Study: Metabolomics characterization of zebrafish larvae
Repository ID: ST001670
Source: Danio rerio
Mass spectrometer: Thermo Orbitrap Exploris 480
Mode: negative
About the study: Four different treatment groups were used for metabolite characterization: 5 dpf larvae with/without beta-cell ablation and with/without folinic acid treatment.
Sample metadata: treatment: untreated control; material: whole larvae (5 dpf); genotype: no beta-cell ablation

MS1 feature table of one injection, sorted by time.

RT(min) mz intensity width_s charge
3.88 838.513 1.4e5 14 1
3.88 659.057 1.2e5 16 1
3.88 174.861 1.2e5 25 -
3.88 277.007 8.6e4 29 -
3.88 492.310 7.6e4 9 -
3.88 837.008 6.0e4 6 2
3.89 784.338 6.2e4 7 -
3.92 124.991 3.7e5 3 -
3.92 195.976 1.7e5 12 -
3.92 193.979 1.3e5 8 -
3.92 476.278 1.3e5 14 1
3.92 197.973 8.1e4 9 -
3.92 286.003 7.2e4 10 -
3.92 498.325 6.6e4 11 -
3.92 695.333 6.3e4 3 -
3.92 89.970 5.9e4 14 -
3.92 783.006 5.7e4 5 -
3.93 516.323 2.5e5 7 1
3.93 72.943 2.3e5 13 -
3.93 166.018 1.7e5 14 -
3.93 180.860 1.6e5 26 -
3.93 343.072 1.5e5 7 1
3.93 243.027 1.3e5 34 -
3.93 640.412 9.8e4 7 -
3.93 498.263 8.9e4 22 -
3.93 502.271 8.2e4 11 -
3.93 890.521 7.5e4 16 -
3.93 538.269 7.1e4 8 -
3.93 333.048 7.1e4 10 -
3.93 329.483 6.1e4 4 -
3.94 494.325 2.8e5 7 1
3.94 132.946 6.7e4 29 -
3.95 94.925 3.5e5 12 -
3.95 178.859 1.3e5 25 -
3.96 92.928 5.2e5 15 -
3.96 508.341 2.6e5 8 1
3.96 223.001 2.3e5 33 -
3.96 116.024 1.5e5 20 -
3.96 183.056 1.2e5 12 -
3.96 177.860 1.2e5 26 -
3.96 329.055 1.2e5 8 -
3.96 71.014 9.1e4 28 -
3.96 96.922 8.9e4 27 -
3.96 144.923 8.6e4 6 -
3.96 176.859 8.6e4 28 -
3.96 157.014 8.2e4 5 -
3.97 258.054 5.9e5 8 1
3.97 152.002 5.5e5 8 -
3.97 116.929 4.9e5 22 -
3.97 278.090 4.8e5 41 1
3.97 332.045 4.4e5 7 -
3.97 233.030 4.3e5 37 -
3.97 356.099 3.5e5 26 1
3.97 441.080 3.3e5 7 1
3.97 378.077 3.1e5 8 -
3.97 466.294 2.9e5 8 1
3.97 141.019 2.6e5 7 -
3.97 187.024 2.5e5 78 -
3.97 180.067 1.7e5 12 -
3.97 192.067 1.6e5 8 -
3.97 232.048 1.5e5 26 -
3.97 300.040 1.4e5 7 -
3.97 132.954 1.4e5 39 -
3.97 210.077 1.3e5 9 -
3.97 115.004 1.3e5 27 -
3.97 461.114 1.2e5 9 -
3.97 810.499 1.2e5 30 -
3.97 237.017 1.2e5 31 -
3.97 251.081 1.2e5 10 -
3.97 241.012 1.1e5 18 -
3.97 328.045 1.0e5 28 -
3.97 87.020 9.9e4 8 -
3.97 178.087 9.8e4 8 -
3.97 100.934 9.8e4 5 -
3.97 167.035 9.2e4 13 -
3.97 208.061 8.8e4 18 -
3.97 314.066 8.6e4 8 -
3.97 224.998 7.9e4 18 -
3.97 190.039 7.6e4 37 -
3.97 205.035 7.5e4 13 -
3.97 269.060 6.7e4 10 -
3.97 279.039 6.6e4 13 -
3.99 85.030 3.8e5 12 -
3.99 199.011 1.9e5 10 -
3.99 257.025 1.8e5 29 -
3.99 112.999 1.1e5 12 -
3.99 111.020 1.1e5 24 -
3.99 212.067 6.9e4 8 -
3.99 118.016 6.2e4 11 -
3.99 223.074 5.9e4 14 -
4.00 153.086 3.8e5 50 -
4.00 137.036 2.8e5 10 -
4.00 201.077 5.7e4 46 -
4.01 255.028 4.5e5 31 -
4.01 210.044 2.2e5 10 -
4.01 183.016 1.1e5 14 -
4.01 470.130 1.1e5 6 -
4.01 454.284 9.4e4 6 -
4.01 173.045 5.5e4 12 -
4.02 154.026 4.0e5 11 -
4.02 893.544 3.5e5 14 1
4.02 186.114 3.3e5 21 1
4.02 277.096 2.6e5 12 -
4.02 373.078 1.5e5 12 1
4.02 155.866 1.1e5 10 -
4.02 168.037 1.0e5 15 -
4.02 280.036 9.8e4 10 -
4.02 617.273 9.1e4 16 -
4.02 475.172 7.8e4 6 1
4.02 505.183 6.5e4 5 -
4.02 438.104 6.0e4 6 -
4.03 138.067 1.6e5 70 -
4.03 153.869 1.5e5 12 -
4.03 341.051 6.7e4 14 -
4.03 274.131 6.3e4 12 -
4.03 352.013 6.2e4 10 -
4.03 443.169 6.2e4 7 -
4.03 158.082 5.8e4 16 -
4.05 88.004 4.6e5 7 -
4.05 115.040 1.8e5 17 -
4.05 162.023 1.8e5 16 -
4.06 166.051 2.9e5 16 -
4.06 896.544 1.8e5 14 1
4.06 438.299 9.9e4 5 -
4.06 112.015 5.9e4 29 -
4.06 310.047 5.7e4 6 -
4.08 99.009 4.8e5 26 -
4.09 165.099 7.6e4 17 -
4.11 94.013 6.8e4 12 -
4.13 117.046 2.0e5 58 -
4.13 829.607 9.1e4 25 -
4.13 259.130 5.7e4 25 -
4.16 187.072 7.9e4 19 -
4.17 101.024 2.4e5 19 -
4.17 102.957 5.8e4 26 -
4.18 85.030 2.5e5 7 -
4.18 141.019 1.8e5 7 -
4.18 242.123 1.6e5 27 -
4.18 869.544 9.8e4 18 -
4.20 193.086 3.6e5 20 -
4.20 137.986 8.1e4 31 -
4.20 131.010 6.6e4 11 -
4.22 103.015 1.1e5 73 -
4.24 277.086 1.5e5 28 -
4.25 201.040 2.2e5 54 -
4.25 119.035 1.2e5 98 -
4.26 159.030 1.4e5 39 -
4.28 79.030 5.2e5 22 -
4.29 104.025 2.6e5 5 -
4.30 244.046 1.1e5 21 -
4.30 187.061 7.0e4 13 -
4.31 165.041 6.1e4 30 -
4.31 247.046 6.0e4 28 -
4.31 260.041 5.9e4 51 -
4.33 259.112 1.2e5 45 -
4.33 105.038 1.1e5 57 -
4.33 287.036 5.5e4 73 -
4.34 201.113 3.5e5 23 -
4.34 191.108 1.7e5 136 -
4.34 201.027 1.0e5 18 -
4.35 88.004 5.2e5 21 -
4.36 219.051 2.4e5 36 -
4.36 174.964 7.0e4 18 -
4.36 266.015 6.0e4 35 -
4.36 256.031 5.8e4 9 -
4.37 281.249 3.7e5 130 -
4.37 234.080 2.9e5 38 -
4.37 352.043 1.9e5 23 1
4.37 103.015 1.0e5 10 -
4.37 819.528 9.5e4 37 1
4.37 863.563 5.9e4 7 -
4.37 294.179 5.7e4 23 -
4.38 635.195 1.3e5 14 -
4.38 171.030 1.2e5 42 -
4.38 895.560 9.4e4 30 -
4.38 333.989 6.6e4 15 -
4.39 420.098 2.0e5 18 -
4.39 272.037 1.9e5 14 -
4.39 420.080 6.2e4 24 -
4.40 188.952 6.6e4 100 -
4.42 235.060 3.9e5 22 -
4.43 469.134 4.7e5 16 1
4.43 297.059 3.1e5 16 -
4.43 162.982 6.5e4 94 -
4.43 158.021 6.3e4 19 -
4.45 234.051 1.3e5 21 -
4.46 161.936 1.2e5 27 -
4.46 162.893 7.6e4 90 -
4.46 271.043 6.7e4 15 -
4.47 332.058 3.0e5 20 -
4.47 243.034 2.1e5 23 -
4.47 73.522 1.2e5 28 -
4.47 357.080 1.0e5 27 -
4.47 480.119 8.5e4 25 -
4.47 611.158 7.4e4 16 -
4.47 302.051 7.4e4 18 -
4.47 528.149 7.0e4 11 -
4.47 354.040 6.2e4 23 -
4.47 256.237 6.0e4 26 -
4.48 99.009 5.9e5 3 -
